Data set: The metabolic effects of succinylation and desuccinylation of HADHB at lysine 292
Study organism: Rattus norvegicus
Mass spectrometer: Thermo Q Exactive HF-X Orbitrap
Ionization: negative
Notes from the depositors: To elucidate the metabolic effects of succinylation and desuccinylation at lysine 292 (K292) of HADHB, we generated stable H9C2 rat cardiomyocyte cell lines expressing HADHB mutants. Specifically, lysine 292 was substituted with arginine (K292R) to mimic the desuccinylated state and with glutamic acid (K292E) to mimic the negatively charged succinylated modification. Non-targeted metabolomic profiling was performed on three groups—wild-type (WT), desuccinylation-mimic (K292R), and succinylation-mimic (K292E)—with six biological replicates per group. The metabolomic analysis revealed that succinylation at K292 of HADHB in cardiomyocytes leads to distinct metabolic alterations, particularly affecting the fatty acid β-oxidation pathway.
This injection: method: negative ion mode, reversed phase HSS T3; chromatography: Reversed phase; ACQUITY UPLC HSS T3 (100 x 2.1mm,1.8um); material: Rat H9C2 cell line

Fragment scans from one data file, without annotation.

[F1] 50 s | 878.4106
pic 490.6858 / 1
pic 432.7265 / 2
pic 374.7617 / 2
pic 372.7735 / 1
pic 328.7620 / 1
pic 326.7581 / 2
pic 272.7952 / 2
pic 270.7990 / 5
pic 268.8013 / 10
pic 266.8018 / 6
pic 237.0898 / 2
pic 212.8388 / 3
pic 210.8396 / 4
pic 208.8458 / 4
pic 154.8804 / 2
pic 152.8822 / 7
pic 150.8849 / 8
pic 128.0345 / 1
pic 96.9210 / 11
pic 94.9242 / 65
pic 92.9269 / 100
pic 89.0231 / 2

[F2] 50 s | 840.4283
pic 490.6774 / 1
pic 434.7213 / 1
pic 432.7257 / 3
pic 374.7624 / 3
pic 372.7692 / 1
pic 328.7581 / 2
pic 326.7572 / 3
pic 272.7954 / 2
pic 270.7988 / 7
pic 268.8005 / 14
pic 266.8056 / 8
pic 237.0929 / 2
pic 212.8375 / 3
pic 210.8420 / 7
pic 208.8447 / 5
pic 154.8791 / 2
pic 152.8831 / 9
pic 150.8857 / 9
pic 96.9210 / 10
pic 94.9242 / 64
pic 92.9269 / 100
pic 89.0231 / 2

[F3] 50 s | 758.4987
pic 490.6808 / 2
pic 432.7257 / 3
pic 430.7232 / 3
pic 374.7639 / 3
pic 372.7708 / 3
pic 316.8051 / 1
pic 314.8094 / 2
pic 272.7950 / 1
pic 270.7953 / 5
pic 268.8018 / 8
pic 266.8024 / 6
pic 237.0904 / 2
pic 212.8397 / 2
pic 210.8403 / 5
pic 208.8430 / 5
pic 154.8804 / 2
pic 152.8824 / 7
pic 150.8850 / 8
pic 96.9209 / 10
pic 94.9241 / 60
pic 92.9268 / 100
pic 89.0227 / 2

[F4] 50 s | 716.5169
pic 432.7205 / 2
pic 430.7278 / 3
pic 374.7667 / 2
pic 372.7654 / 3
pic 316.8066 / 1
pic 314.8109 / 2
pic 272.7936 / 2
pic 270.7967 / 6
pic 268.7989 / 9
pic 266.8041 / 5
pic 237.0910 / 2
pic 234.8692 / 1
pic 212.8404 / 3
pic 210.8411 / 7
pic 208.8440 / 5
pic 154.8787 / 2
pic 152.8827 / 8
pic 150.8854 / 9
pic 96.9210 / 10
pic 94.9242 / 61
pic 92.9269 / 100
pic 89.0229 / 2

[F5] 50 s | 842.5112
pic 492.6786 / 1
pic 434.7180 / 2
pic 432.7253 / 3
pic 374.7614 / 2
pic 372.7694 / 2
pic 328.7558 / 2
pic 326.7567 / 2
pic 272.7943 / 2
pic 270.7980 / 9
pic 268.7999 / 14
pic 266.8049 / 7
pic 237.0918 / 2
pic 212.8377 / 4
pic 210.8418 / 8
pic 208.8448 / 4
pic 154.8791 / 3
pic 152.8829 / 9
pic 150.8857 / 8
pic 124.0061 / 1
pic 96.9210 / 9
pic 94.9242 / 64
pic 92.9270 / 100

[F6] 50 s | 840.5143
pic 490.6830 / 2
pic 434.7166 / 2
pic 432.7198 / 3
pic 374.7674 / 3
pic 372.7645 / 2
pic 328.7537 / 1
pic 326.7607 / 3
pic 272.7929 / 2
pic 270.7965 / 7
pic 268.7984 / 14
pic 266.8035 / 8
pic 237.0898 / 2
pic 212.8401 / 3
pic 210.8411 / 6
pic 208.8438 / 6
pic 154.8786 / 3
pic 152.8829 / 8
pic 150.8854 / 10
pic 96.9210 / 11
pic 94.9242 / 63
pic 92.9270 / 100
pic 89.0229 / 2

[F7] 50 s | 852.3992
pic 432.7271 / 1
pic 430.7281 / 1
pic 374.7645 / 2
pic 372.7735 / 1
pic 328.7524 / 2
pic 326.7569 / 2
pic 272.7964 / 2
pic 270.7953 / 6
pic 268.8018 / 10
pic 266.8022 / 7
pic 237.0892 / 2
pic 212.8392 / 2
pic 210.8403 / 5
pic 208.8432 / 4
pic 154.8802 / 3
pic 152.8823 / 8
pic 150.8850 / 8
pic 146.9816 / 1
pic 96.9210 / 11
pic 94.9242 / 62
pic 92.9269 / 100
pic 89.0230 / 1

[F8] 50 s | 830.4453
pic 432.7312 / 1
pic 374.7628 / 2
pic 372.7735 / 1
pic 328.7556 / 1
pic 326.7593 / 2
pic 324.7671 / 1
pic 272.7966 / 2
pic 270.7957 / 5
pic 268.8021 / 10
pic 266.8025 / 8
pic 237.0887 / 2
pic 212.8396 / 2
pic 210.8405 / 6
pic 208.8435 / 6
pic 154.8807 / 2
pic 152.8826 / 8
pic 150.8851 / 9
pic 124.0061 / 1
pic 96.9210 / 10
pic 94.9242 / 60
pic 92.9270 / 100
pic 89.0229 / 2

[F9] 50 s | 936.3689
pic 432.7260 / 2
pic 374.7625 / 2
pic 326.7617 / 1
pic 272.7984 / 1
pic 270.7954 / 4
pic 268.8018 / 7
pic 266.8022 / 4
pic 237.0895 / 2
pic 212.8406 / 1
pic 210.8398 / 3
pic 208.8431 / 3
pic 154.8802 / 2
pic 152.8822 / 6
pic 150.8849 / 7
pic 124.0061 / 1
pic 96.9209 / 11
pic 94.9241 / 63
pic 92.9268 / 100
pic 89.0231 / 2

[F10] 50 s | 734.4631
pic 432.7210 / 1
pic 374.7659 / 1
pic 372.7638 / 2
pic 326.7588 / 2
pic 314.8105 / 1
pic 272.7932 / 2
pic 270.7969 / 6
pic 268.7988 / 11
pic 266.8037 / 8
pic 237.0910 / 2
pic 212.8406 / 2
pic 210.8410 / 6
pic 208.8439 / 6
pic 154.8786 / 2
pic 152.8829 / 9
pic 150.8855 / 10
pic 146.9809 / 1
pic 124.0063 / 1
pic 96.9211 / 11
pic 94.9243 / 62
pic 92.9270 / 100
pic 89.0231 / 1

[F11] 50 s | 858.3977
pic 434.7208 / 1
pic 432.7242 / 2
pic 374.7600 / 2
pic 372.7658 / 1
pic 328.7575 / 2
pic 326.7576 / 2
pic 272.7939 / 2
pic 270.7980 / 7
pic 268.8000 / 10
pic 266.8055 / 5
pic 237.0929 / 2
pic 212.8379 / 2
pic 210.8420 / 6
pic 208.8448 / 4
pic 154.8788 / 3
pic 152.8829 / 8
pic 150.8857 / 8
pic 146.9816 / 1
pic 96.9210 / 10
pic 94.9242 / 66
pic 92.9269 / 100
pic 89.0230 / 1

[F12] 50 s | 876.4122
pic 432.7273 / 2
pic 430.7281 / 1
pic 374.7646 / 2
pic 372.7735 / 1
pic 328.7620 / 1
pic 326.7617 / 1
pic 272.7957 / 2
pic 270.7952 / 5
pic 268.8014 / 8
pic 266.8019 / 5
pic 237.0896 / 2
pic 212.8398 / 2
pic 210.8401 / 4
pic 208.8427 / 4
pic 154.8800 / 2
pic 152.8822 / 6
pic 150.8851 / 8
pic 96.9209 / 11
pic 94.9241 / 60
pic 92.9269 / 100
pic 89.0232 / 2

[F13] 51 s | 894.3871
pic 432.7214 / 2
pic 374.7672 / 1
pic 372.7735 / 1
pic 272.7910 / 1
pic 270.7960 / 4
pic 268.8031 / 6
pic 266.8030 / 3
pic 237.0909 / 2
pic 212.8398 / 2
pic 210.8409 / 4
pic 208.8440 / 3
pic 154.8805 / 2
pic 152.8824 / 7
pic 150.8852 / 7
pic 124.0061 / 1
pic 96.9209 / 10
pic 94.9241 / 65
pic 92.9268 / 100
pic 89.0231 / 1

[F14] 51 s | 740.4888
pic 434.7174 / 1
pic 432.7209 / 4
pic 430.7281 / 2
pic 374.7669 / 3
pic 372.7654 / 2
pic 316.8059 / 2
pic 314.8102 / 2
pic 272.7932 / 2
pic 270.7972 / 7
pic 268.7990 / 8
pic 266.8037 / 5
pic 237.0920 / 2
pic 212.8367 / 3
pic 210.8409 / 6
pic 208.8443 / 3
pic 154.8788 / 3
pic 152.8828 / 9
pic 150.8853 / 8
pic 96.9210 / 12
pic 94.9242 / 67
pic 92.9269 / 100
pic 89.0233 / 2

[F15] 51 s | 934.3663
pic 490.6742 / 1
pic 432.7227 / 1
pic 374.7612 / 1
pic 326.7623 / 1
pic 272.7936 / 1
pic 270.7980 / 4
pic 268.7999 / 7
pic 266.8045 / 3
pic 237.0920 / 2
pic 212.8386 / 2
pic 210.8413 / 3
pic 208.8444 / 3
pic 154.8786 / 2
pic 152.8828 / 6
pic 150.8856 / 7
pic 124.0061 / 1
pic 96.9211 / 11
pic 94.9242 / 62
pic 92.9269 / 100
pic 89.0232 / 1

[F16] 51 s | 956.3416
pic 432.7214 / 2
pic 272.7936 / 1
pic 270.7974 / 4
pic 268.7985 / 5
pic 266.8044 / 3
pic 237.0903 / 1
pic 212.8374 / 1
pic 210.8407 / 3
pic 208.8441 / 2
pic 154.8809 / 2
pic 152.8828 / 6
pic 150.8854 / 6
pic 124.0061 / 1
pic 96.9211 / 11
pic 94.9242 / 63
pic 92.9269 / 100
pic 89.0232 / 1

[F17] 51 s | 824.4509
pic 434.7190 / 2
pic 432.7220 / 1
pic 376.7612 / 1
pic 374.7674 / 2
pic 326.7608 / 2
pic 316.8051 / 1
pic 272.7935 / 3
pic 270.7972 / 7
pic 268.7991 / 10
pic 266.8041 / 6
pic 237.0916 / 2
pic 212.8373 / 3
pic 210.8411 / 5
pic 208.8435 / 4
pic 154.8790 / 3
pic 152.8827 / 8
pic 150.8853 / 8
pic 124.0061 / 1
pic 96.9208 / 12
pic 94.9241 / 65
pic 92.9268 / 100
pic 89.0229 / 1

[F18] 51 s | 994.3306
pic 374.7672 / 1
pic 328.7620 / 1
pic 326.7597 / 2
pic 272.7984 / 1
pic 270.7950 / 4
pic 268.8018 / 8
pic 266.8018 / 5
pic 237.0897 / 2
pic 212.8396 / 2
pic 210.8404 / 4
pic 208.8429 / 3
pic 154.8801 / 2
pic 152.8823 / 7
pic 150.8851 / 7
pic 124.0061 / 2
pic 96.9209 / 11
pic 94.9241 / 63
pic 92.9269 / 100
pic 89.0234 / 1

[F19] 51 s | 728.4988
pic 434.7159 / 3
pic 432.7178 / 3
pic 400.7873 / 1
pic 398.7926 / 1
pic 376.7589 / 3
pic 374.7645 / 4
pic 316.8035 / 3
pic 314.8095 / 1
pic 272.7928 / 2
pic 270.7958 / 5
pic 268.8028 / 7
pic 266.8029 / 4
pic 237.0905 / 3
pic 212.8387 / 2
pic 210.8405 / 5
pic 208.8435 / 4
pic 154.8805 / 3
pic 152.8826 / 8
pic 150.8852 / 7
pic 96.9210 / 12
pic 94.9242 / 64
pic 92.9269 / 100

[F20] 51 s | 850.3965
pic 432.7215 / 1
pic 374.7672 / 1
pic 372.7669 / 1
pic 328.7559 / 2
pic 326.7557 / 2
pic 324.7609 / 1
pic 272.7927 / 2
pic 270.7976 / 6
pic 268.7993 / 10
pic 266.8044 / 7
pic 237.0912 / 2
pic 212.8379 / 2
pic 210.8414 / 5
pic 208.8445 / 5
pic 154.8789 / 2
pic 152.8829 / 8
pic 150.8854 / 8
pic 124.0061 / 1
pic 96.9210 / 12
pic 94.9241 / 63
pic 92.9269 / 100
pic 89.0230 / 1

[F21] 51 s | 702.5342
pic 490.6834 / 2
pic 434.7185 / 3
pic 432.7211 / 6
pic 430.7278 / 2
pic 374.7671 / 5
pic 372.7655 / 4
pic 316.8053 / 3
pic 314.8102 / 3
pic 272.7933 / 2
pic 270.7974 / 6
pic 268.7990 / 10
pic 266.8043 / 5
pic 237.0913 / 2
pic 212.8371 / 3
pic 210.8412 / 6
pic 208.8440 / 5
pic 154.8786 / 2
pic 152.8828 / 9
pic 150.8854 / 9
pic 96.9210 / 9
pic 94.9242 / 59
pic 92.9269 / 100

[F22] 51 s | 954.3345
pic 490.6858 / 1
pic 434.7191 / 1
pic 432.7220 / 1
pic 430.7281 / 1
pic 374.7672 / 1
pic 270.7964 / 3
pic 268.7986 / 5
pic 266.8036 / 3
pic 237.0900 / 2
pic 212.8401 / 1
pic 210.8405 / 3
pic 208.8444 / 2
pic 154.8807 / 2
pic 152.8827 / 6
pic 150.8852 / 6
pic 124.0061 / 1
pic 96.9209 / 12
pic 94.9241 / 63
pic 92.9268 / 100
pic 89.0227 / 1

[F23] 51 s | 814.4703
pic 372.7631 / 2
pic 330.7534 / 2
pic 328.7546 / 3
pic 326.7607 / 3
pic 324.7597 / 3
pic 272.7926 / 5
pic 270.7964 / 13
pic 268.7983 / 16
pic 266.8035 / 13
pic 237.0897 / 1
pic 214.8372 / 1
pic 212.8398 / 4
pic 210.8406 / 8
pic 208.8436 / 7
pic 154.8808 / 4
pic 152.8825 / 11
pic 150.8852 / 12
pic 124.0061 / 1
pic 96.9209 / 11
pic 94.9241 / 64
pic 92.9268 / 100
pic 89.0230 / 1

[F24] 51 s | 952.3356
pic 432.7256 / 1
pic 374.7672 / 1
pic 272.7964 / 1
pic 270.7953 / 3
pic 268.8022 / 4
pic 266.8023 / 3
pic 237.0903 / 2
pic 212.8406 / 1
pic 210.8399 / 3
pic 208.8425 / 2
pic 154.8802 / 2
pic 152.8824 / 6
pic 150.8851 / 6
pic 124.0060 / 2
pic 96.9210 / 10
pic 94.9242 / 64
pic 92.9269 / 100
pic 89.0230 / 1

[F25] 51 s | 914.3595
pic 432.7312 / 1
pic 374.7672 / 1
pic 301.0163 / 1
pic 272.7984 / 1
pic 270.7987 / 5
pic 268.8010 / 6
pic 266.8022 / 3
pic 237.0901 / 2
pic 212.8383 / 2
pic 210.8429 / 3
pic 208.8460 / 2
pic 154.8801 / 2
pic 152.8822 / 7
pic 150.8849 / 6
pic 124.0061 / 1
pic 96.9210 / 10
pic 94.9242 / 64
pic 92.9269 / 100
pic 89.0230 / 1

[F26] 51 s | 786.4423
pic 492.6873 / 1
pic 434.7203 / 2
pic 432.7247 / 2
pic 398.7881 / 1
pic 376.7633 / 2
pic 374.7626 / 3
pic 372.7653 / 1
pic 316.8075 / 2
pic 314.8111 / 1
pic 270.7995 / 4
pic 268.8011 / 6
pic 266.8019 / 4
pic 237.0887 / 2
pic 212.8392 / 1
pic 210.8432 / 4
pic 208.8456 / 3
pic 154.8803 / 2
pic 152.8821 / 6
pic 150.8848 / 7
pic 96.9208 / 10
pic 94.9241 / 67
pic 92.9268 / 100

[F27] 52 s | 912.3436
pic 432.7215 / 1
pic 374.7672 / 1
pic 328.7556 / 1
pic 301.0331 / 1
pic 272.7936 / 1
pic 270.7971 / 5
pic 268.7985 / 6
pic 266.8037 / 4
pic 237.0913 / 2
pic 212.8391 / 2
pic 210.8412 / 4
pic 208.8438 / 3
pic 154.8806 / 2
pic 152.8828 / 7
pic 150.8854 / 7
pic 124.0061 / 1
pic 96.9210 / 12
pic 94.9242 / 66
pic 92.9269 / 100
pic 89.0230 / 1

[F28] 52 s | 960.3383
pic 490.6742 / 1
pic 432.7215 / 1
pic 374.7594 / 1
pic 328.7556 / 1
pic 301.0219 / 1
pic 272.7936 / 1
pic 270.7971 / 3
pic 268.7990 / 5
pic 266.8042 / 3
pic 237.0909 / 2
pic 212.8367 / 1
pic 210.8411 / 3
pic 208.8434 / 2
pic 154.8799 / 2
pic 152.8826 / 5
pic 150.8853 / 6
pic 124.0061 / 2
pic 96.9210 / 12
pic 94.9241 / 66
pic 92.9268 / 100

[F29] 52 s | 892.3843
pic 490.6742 / 1
pic 432.7215 / 1
pic 374.7594 / 1
pic 372.7658 / 1
pic 301.0219 / 1
pic 272.7936 / 1
pic 270.7987 / 4
pic 268.8004 / 7
pic 266.8051 / 4
pic 237.0931 / 2
pic 212.8379 / 2
pic 210.8420 / 3
pic 208.8446 / 3
pic 154.8797 / 2
pic 152.8832 / 6
pic 150.8857 / 5
pic 124.0061 / 1
pic 96.9210 / 10
pic 94.9242 / 63
pic 92.9270 / 100

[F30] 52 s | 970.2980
pic 326.7554 / 1
pic 301.0219 / 1
pic 272.7936 / 1
pic 270.7978 / 4
pic 268.7998 / 7
pic 266.8047 / 4
pic 237.0920 / 2
pic 212.8368 / 2
pic 210.8417 / 4
pic 208.8447 / 3
pic 154.8792 / 2
pic 152.8829 / 6
pic 150.8854 / 7
pic 124.0064 / 2
pic 96.9210 / 10
pic 94.9242 / 64
pic 92.9269 / 100
pic 89.0230 / 1

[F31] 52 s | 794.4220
pic 444.6745 / 2
pic 442.6780 / 1
pic 432.7215 / 1
pic 384.7178 / 1
pic 372.7657 / 1
pic 328.7556 / 6
pic 326.7610 / 6
pic 324.7607 / 3
pic 272.7936 / 2
pic 270.7968 / 15
pic 268.7988 / 30
pic 266.8039 / 15
pic 237.0915 / 1
pic 212.8401 / 4
pic 210.8410 / 13
pic 208.8439 / 10
pic 154.8806 / 3
pic 152.8826 / 14
pic 150.8853 / 14
pic 96.9210 / 10
pic 94.9241 / 63
pic 92.9268 / 100

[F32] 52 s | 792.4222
pic 442.6759 / 2
pic 384.7159 / 1
pic 328.7580 / 3
pic 326.7579 / 6
pic 324.7638 / 3
pic 270.7989 / 7
pic 268.8006 / 24
pic 266.8011 / 17
pic 237.0929 / 1
pic 212.8384 / 2
pic 210.8421 / 9
pic 208.8449 / 11
pic 154.8791 / 2
pic 152.8831 / 10
pic 150.8858 / 14
pic 96.9210 / 9
pic 94.9242 / 56
pic 92.9270 / 100

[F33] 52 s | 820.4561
pic 490.6749 / 2
pic 434.7189 / 3
pic 432.7226 / 4
pic 430.7298 / 2
pic 374.7676 / 4
pic 372.7664 / 2
pic 328.7561 / 3
pic 326.7554 / 3
pic 316.8044 / 2
pic 272.7931 / 4
pic 270.7974 / 13
pic 268.7994 / 14
pic 266.8046 / 7
pic 212.8373 / 4
pic 210.8413 / 8
pic 208.8441 / 5
pic 154.8789 / 3
pic 152.8828 / 10
pic 150.8856 / 9
pic 96.9210 / 11
pic 94.9242 / 68
pic 92.9269 / 100

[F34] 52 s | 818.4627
pic 490.6860 / 2
pic 432.7223 / 4
pic 430.7253 / 2
pic 374.7667 / 4
pic 372.7667 / 3
pic 328.7556 / 4
pic 326.7617 / 4
pic 314.8112 / 2
pic 272.7935 / 4
pic 270.7970 / 12
pic 268.7992 / 19
pic 266.8044 / 9
pic 237.0915 / 2
pic 212.8369 / 3
pic 210.8413 / 9
pic 208.8441 / 6
pic 154.8787 / 3
pic 152.8829 / 10
pic 150.8854 / 10
pic 96.9210 / 10
pic 94.9242 / 63
pic 92.9270 / 100

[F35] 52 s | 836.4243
pic 490.6858 / 1
pic 434.7170 / 2
pic 432.7219 / 3
pic 430.7259 / 2
pic 374.7663 / 3
pic 372.7650 / 2
pic 328.7538 / 2
pic 326.7613 / 2
pic 272.7925 / 3
pic 270.7967 / 10
pic 268.7986 / 11
pic 266.8038 / 7
pic 237.0918 / 2
pic 212.8398 / 3
pic 210.8409 / 6
pic 208.8441 / 4
pic 154.8786 / 3
pic 152.8827 / 9
pic 150.8853 / 9
pic 96.9210 / 11
pic 94.9242 / 65
pic 92.9269 / 100

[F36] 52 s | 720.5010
pic 434.7136 / 3
pic 432.7272 / 3
pic 430.7234 / 4
pic 376.7603 / 2
pic 374.7647 / 4
pic 372.7708 / 4
pic 316.8083 / 2
pic 314.8094 / 3
pic 272.7974 / 2
pic 270.7953 / 5
pic 268.8022 / 7
pic 266.8030 / 5
pic 237.0917 / 2
pic 212.8397 / 3
pic 210.8401 / 4
pic 208.8431 / 4
pic 154.8806 / 2
pic 152.8824 / 9
pic 150.8851 / 9
pic 96.9210 / 11
pic 94.9242 / 66
pic 92.9269 / 100

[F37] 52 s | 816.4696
pic 432.7206 / 2
pic 430.7269 / 2
pic 374.7674 / 2
pic 372.7652 / 3
pic 330.7547 / 1
pic 328.7560 / 3
pic 326.7555 / 4
pic 324.7610 / 2
pic 314.8123 / 1
pic 272.7936 / 4
pic 270.7969 / 10
pic 268.7991 / 20
pic 266.8041 / 12
pic 212.8370 / 4
pic 210.8412 / 10
pic 208.8441 / 7
pic 154.8786 / 3
pic 152.8828 / 10
pic 150.8854 / 10
pic 96.9211 / 11
pic 94.9242 / 60
pic 92.9269 / 100

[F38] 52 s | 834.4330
pic 490.6845 / 2
pic 432.7208 / 3
pic 430.7253 / 2
pic 374.7661 / 2
pic 372.7649 / 3
pic 328.7553 / 2
pic 326.7614 / 2
pic 314.8091 / 2
pic 272.7942 / 2
pic 270.7965 / 9
pic 268.7986 / 14
pic 266.8035 / 6
pic 237.0915 / 1
pic 212.8365 / 3
pic 210.8406 / 7
pic 208.8441 / 5
pic 154.8786 / 3
pic 152.8827 / 9
pic 150.8854 / 9
pic 96.9211 / 11
pic 94.9242 / 62
pic 92.9269 / 100

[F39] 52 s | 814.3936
pic 430.7267 / 2
pic 372.7658 / 1
pic 330.7519 / 2
pic 328.7545 / 3
pic 326.7598 / 3
pic 324.7595 / 2
pic 272.7922 / 4
pic 270.7959 / 11
pic 268.8026 / 15
pic 266.8030 / 12
pic 237.0915 / 1
pic 212.8392 / 4
pic 210.8406 / 7
pic 208.8434 / 6
pic 154.8802 / 3
pic 152.8823 / 10
pic 150.8851 / 10
pic 96.9209 / 11
pic 94.9241 / 64
pic 92.9268 / 100

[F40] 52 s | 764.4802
pic 492.6752 / 2
pic 436.7206 / 1
pic 434.7169 / 4
pic 432.7211 / 3
pic 376.7613 / 3
pic 374.7654 / 3
pic 328.7556 / 1
pic 316.8055 / 2
pic 272.7945 / 2
pic 270.7968 / 7
pic 268.7991 / 7
pic 266.8041 / 4
pic 237.0908 / 2
pic 212.8371 / 3
pic 210.8412 / 5
pic 208.8435 / 3
pic 154.8790 / 3
pic 152.8828 / 8
pic 150.8855 / 9
pic 96.9211 / 12
pic 94.9243 / 65
pic 92.9270 / 100

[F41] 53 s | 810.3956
pic 328.7585 / 3
pic 326.7581 / 4
pic 324.7604 / 2
pic 272.7911 / 2
pic 270.7953 / 11
pic 268.8017 / 22
pic 266.8022 / 12
pic 237.0915 / 1
pic 212.8393 / 4
pic 210.8401 / 10
pic 208.8430 / 7
pic 154.8802 / 3
pic 152.8823 / 12
pic 150.8851 / 11
pic 96.9210 / 10
pic 94.9241 / 64
pic 92.9269 / 100

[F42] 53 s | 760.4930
pic 490.6817 / 3
pic 434.7162 / 2
pic 432.7183 / 6
pic 430.7242 / 3
pic 376.7592 / 1
pic 374.7646 / 5
pic 372.7707 / 4
pic 316.8035 / 3
pic 314.8087 / 3
pic 270.7957 / 4
pic 268.8025 / 7
pic 266.8027 / 5
pic 237.0901 / 2
pic 212.8397 / 2
pic 210.8405 / 4
pic 208.8433 / 3
pic 154.8807 / 2
pic 152.8826 / 7
pic 150.8852 / 8
pic 96.9210 / 9
pic 94.9242 / 60
pic 92.9270 / 100

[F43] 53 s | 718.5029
pic 490.6859 / 2
pic 434.7178 / 2
pic 432.7216 / 4
pic 430.7263 / 2
pic 374.7664 / 4
pic 372.7648 / 3
pic 316.8039 / 2
pic 314.8094 / 2
pic 272.7929 / 2
pic 270.7964 / 5
pic 268.7987 / 8
pic 266.8039 / 5
pic 237.0916 / 2
pic 212.8399 / 2
pic 210.8407 / 6
pic 208.8437 / 4
pic 154.8804 / 2
pic 152.8825 / 8
pic 150.8852 / 8
pic 96.9209 / 10
pic 94.9241 / 62
pic 92.9268 / 100

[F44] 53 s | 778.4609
pic 492.6757 / 1
pic 434.7196 / 3
pic 432.7227 / 3
pic 430.7281 / 2
pic 376.7625 / 1
pic 374.7605 / 3
pic 372.7664 / 3
pic 316.8112 / 1
pic 314.8046 / 2
pic 270.7989 / 4
pic 268.8005 / 6
pic 266.8012 / 3
pic 237.0926 / 2
pic 212.8406 / 2
pic 210.8426 / 3
pic 208.8452 / 3
pic 154.8798 / 2
pic 152.8819 / 6
pic 150.8848 / 6
pic 96.9209 / 11
pic 94.9241 / 63
pic 92.9269 / 100

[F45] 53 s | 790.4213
pic 442.6791 / 1
pic 372.7735 / 1
pic 326.7583 / 3
pic 324.7639 / 4
pic 272.7959 / 1
pic 270.7957 / 3
pic 268.8017 / 12
pic 266.8025 / 17
pic 237.0915 / 1
pic 212.8389 / 1
pic 210.8402 / 6
pic 208.8433 / 8
pic 154.8808 / 1
pic 152.8823 / 7
pic 150.8851 / 12
pic 124.0061 / 1
pic 96.9211 / 9
pic 94.9242 / 57
pic 92.9269 / 100

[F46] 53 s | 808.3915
pic 374.7672 / 1
pic 328.7549 / 2
pic 326.7598 / 4
pic 324.7599 / 3
pic 270.7962 / 6
pic 268.7981 / 16
pic 266.8031 / 13
pic 212.8388 / 2
pic 210.8405 / 8
pic 208.8435 / 7
pic 154.8804 / 2
pic 152.8827 / 9
pic 150.8852 / 12
pic 96.9210 / 9
pic 94.9242 / 58
pic 92.9269 / 100

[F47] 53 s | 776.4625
pic 492.6755 / 1
pic 490.6862 / 2
pic 432.7212 / 4
pic 430.7286 / 2
pic 374.7662 / 3
pic 372.7649 / 2
pic 316.8041 / 2
pic 314.8100 / 2
pic 272.7936 / 1
pic 270.7971 / 3
pic 268.7990 / 6
pic 266.8036 / 4
pic 237.0911 / 1
pic 212.8368 / 1
pic 210.8404 / 4
pic 208.8440 / 3
pic 154.8809 / 2
pic 152.8827 / 7
pic 150.8854 / 7
pic 96.9210 / 9
pic 94.9241 / 62
pic 92.9268 / 100

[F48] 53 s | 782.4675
pic 490.6843 / 2
pic 434.7157 / 2
pic 432.7199 / 5
pic 430.7260 / 2
pic 376.7598 / 2
pic 374.7651 / 4
pic 372.7651 / 3
pic 316.8025 / 2
pic 314.8097 / 2
pic 270.7968 / 3
pic 268.7982 / 6
pic 266.8033 / 4
pic 237.0916 / 1
pic 212.8392 / 2
pic 210.8412 / 4
pic 208.8441 / 3
pic 154.8790 / 2
pic 152.8828 / 6
pic 150.8854 / 6
pic 96.9209 / 12
pic 94.9241 / 65
pic 92.9269 / 100

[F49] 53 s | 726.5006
pic 492.6772 / 3
pic 490.6765 / 2
pic 434.7194 / 5
pic 432.7245 / 6
pic 398.7861 / 2
pic 376.7619 / 4
pic 374.7616 / 6
pic 372.7697 / 3
pic 316.8061 / 4
pic 314.8048 / 2
pic 270.7979 / 5
pic 268.7998 / 7
pic 266.8050 / 4
pic 212.8378 / 2
pic 210.8418 / 4
pic 208.8445 / 3
pic 154.8789 / 2
pic 152.8830 / 8
pic 150.8857 / 7
pic 96.9209 / 11
pic 94.9241 / 63
pic 92.9269 / 100

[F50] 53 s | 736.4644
pic 434.7190 / 1
pic 432.7208 / 2
pic 430.7292 / 2
pic 374.7601 / 1
pic 372.7664 / 2
pic 328.7567 / 2
pic 326.7550 / 2
pic 272.7947 / 2
pic 270.7979 / 7
pic 268.7996 / 13
pic 266.8049 / 6
pic 237.0915 / 1
pic 212.8374 / 3
pic 210.8417 / 7
pic 208.8443 / 5
pic 154.8790 / 3
pic 152.8831 / 11
pic 150.8857 / 10
pic 124.0061 / 1
pic 96.9211 / 11
pic 94.9243 / 67
pic 92.9270 / 100

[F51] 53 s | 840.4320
pic 490.6858 / 1
pic 434.7229 / 2
pic 432.7260 / 3
pic 430.7281 / 1
pic 374.7635 / 3
pic 372.7735 / 2
pic 326.7591 / 3
pic 314.8111 / 1
pic 272.7962 / 2
pic 270.7954 / 6
pic 268.8014 / 11
pic 266.8026 / 6
pic 237.0916 / 1
pic 212.8387 / 2
pic 210.8403 / 5
pic 208.8429 / 4
pic 154.8806 / 2
pic 152.8824 / 9
pic 150.8851 / 8
pic 96.9211 / 12
pic 94.9243 / 63
pic 92.9270 / 100

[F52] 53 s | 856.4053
pic 492.6873 / 1
pic 490.6858 / 1
pic 432.7263 / 2
pic 430.7281 / 1
pic 374.7635 / 2
pic 372.7658 / 1
pic 328.7556 / 1
pic 326.7598 / 2
pic 272.7973 / 2
pic 270.7957 / 6
pic 268.8022 / 9
pic 266.8025 / 5
pic 237.0916 / 2
pic 212.8391 / 2
pic 210.8399 / 5
pic 208.8436 / 4
pic 154.8807 / 2
pic 152.8824 / 9
pic 150.8851 / 7
pic 96.9210 / 11
pic 94.9242 / 65
pic 92.9269 / 100

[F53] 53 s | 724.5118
pic 492.6846 / 2
pic 490.6822 / 4
pic 434.7153 / 4
pic 432.7187 / 8
pic 430.7251 / 3
pic 376.7612 / 2
pic 374.7651 / 8
pic 372.7642 / 4
pic 316.8033 / 4
pic 314.8091 / 4
pic 270.7959 / 4
pic 268.8025 / 7
pic 266.8033 / 5
pic 212.8394 / 2
pic 210.8404 / 5
pic 208.8436 / 4
pic 154.8808 / 2
pic 152.8824 / 7
pic 150.8852 / 7
pic 96.9210 / 11
pic 94.9241 / 64
pic 92.9269 / 100

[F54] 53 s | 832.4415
pic 490.6858 / 1
pic 432.7227 / 2
pic 430.7208 / 2
pic 374.7672 / 1
pic 372.7679 / 2
pic 328.7574 / 2
pic 326.7576 / 2
pic 324.7671 / 1
pic 314.8111 / 1
pic 270.7995 / 6
pic 268.8013 / 14
pic 266.8018 / 9
pic 237.0897 / 2
pic 212.8391 / 2
pic 210.8428 / 5
pic 208.8461 / 5
pic 154.8803 / 2
pic 152.8821 / 8
pic 150.8849 / 9
pic 96.9209 / 9
pic 94.9241 / 60
pic 92.9269 / 100

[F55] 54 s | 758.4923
pic 490.6824 / 2
pic 488.6842 / 2
pic 432.7194 / 4
pic 430.7259 / 3
pic 374.7653 / 4
pic 372.7644 / 5
pic 316.8022 / 1
pic 314.8106 / 2
pic 272.7935 / 1
pic 270.7964 / 4
pic 268.7987 / 6
pic 266.8036 / 5
pic 237.0909 / 2
pic 212.8364 / 2
pic 210.8411 / 4
pic 208.8440 / 3
pic 154.8787 / 2
pic 152.8827 / 7
pic 150.8853 / 8
pic 96.9210 / 9
pic 94.9242 / 60
pic 92.9269 / 100

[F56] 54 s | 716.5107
pic 490.6801 / 1
pic 432.7263 / 3
pic 430.7246 / 2
pic 374.7657 / 2
pic 372.7707 / 3
pic 326.7617 / 1
pic 314.8073 / 2
pic 292.8239 / 1
pic 270.7962 / 4
pic 268.8023 / 7
pic 266.8026 / 5
pic 237.0899 / 2
pic 234.8682 / 2
pic 212.8393 / 3
pic 210.8403 / 4
pic 208.8435 / 4
pic 154.8805 / 2
pic 152.8823 / 7
pic 150.8851 / 8
pic 96.9210 / 9
pic 94.9242 / 59
pic 92.9269 / 100

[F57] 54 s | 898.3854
pic 432.7215 / 1
pic 374.7672 / 1
pic 372.7658 / 1
pic 301.0219 / 1
pic 270.7957 / 4
pic 268.7987 / 6
pic 266.8036 / 4
pic 237.0916 / 2
pic 212.8393 / 2
pic 210.8409 / 4
pic 208.8438 / 3
pic 154.8802 / 2
pic 152.8828 / 6
pic 150.8853 / 7
pic 124.0061 / 1
pic 96.9210 / 11
pic 94.9241 / 65
pic 92.9269 / 100

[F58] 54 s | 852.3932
pic 432.7215 / 1
pic 430.7281 / 1
pic 374.7672 / 1
pic 372.7735 / 1
pic 328.7556 / 1
pic 326.7616 / 2
pic 324.7609 / 1
pic 272.7984 / 1
pic 270.7956 / 5
pic 268.8026 / 11
pic 266.8024 / 6
pic 237.0905 / 2
pic 212.8396 / 3
pic 210.8404 / 4
pic 208.8434 / 4
pic 154.8797 / 2
pic 152.8823 / 8
pic 150.8852 / 9
pic 124.0061 / 1
pic 96.9208 / 10
pic 94.9241 / 65
pic 92.9268 / 100

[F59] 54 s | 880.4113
pic 434.7288 / 1
pic 432.7312 / 1
pic 374.7672 / 1
pic 328.7620 / 1
pic 326.7617 / 1
pic 272.7984 / 1
pic 270.7948 / 4
pic 268.8017 / 8
pic 266.8021 / 5
pic 237.0900 / 2
pic 212.8390 / 2
pic 210.8400 / 4
pic 208.8428 / 3
pic 154.8807 / 3
pic 152.8823 / 7
pic 150.8850 / 7
pic 124.0061 / 1
pic 96.9209 / 10
pic 94.9241 / 65
pic 92.9269 / 100

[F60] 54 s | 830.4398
pic 372.7658 / 1
pic 328.7556 / 1
pic 326.7565 / 2
pic 324.7609 / 1
pic 272.7953 / 2
pic 270.7978 / 5
pic 268.8003 / 10
pic 266.8053 / 9
pic 237.0917 / 2
pic 212.8378 / 3
pic 210.8418 / 6
pic 208.8449 / 5
pic 154.8790 / 2
pic 152.8830 / 7
pic 150.8857 / 10
pic 124.0061 / 1
pic 96.9210 / 10
pic 94.9242 / 62
pic 92.9269 / 100
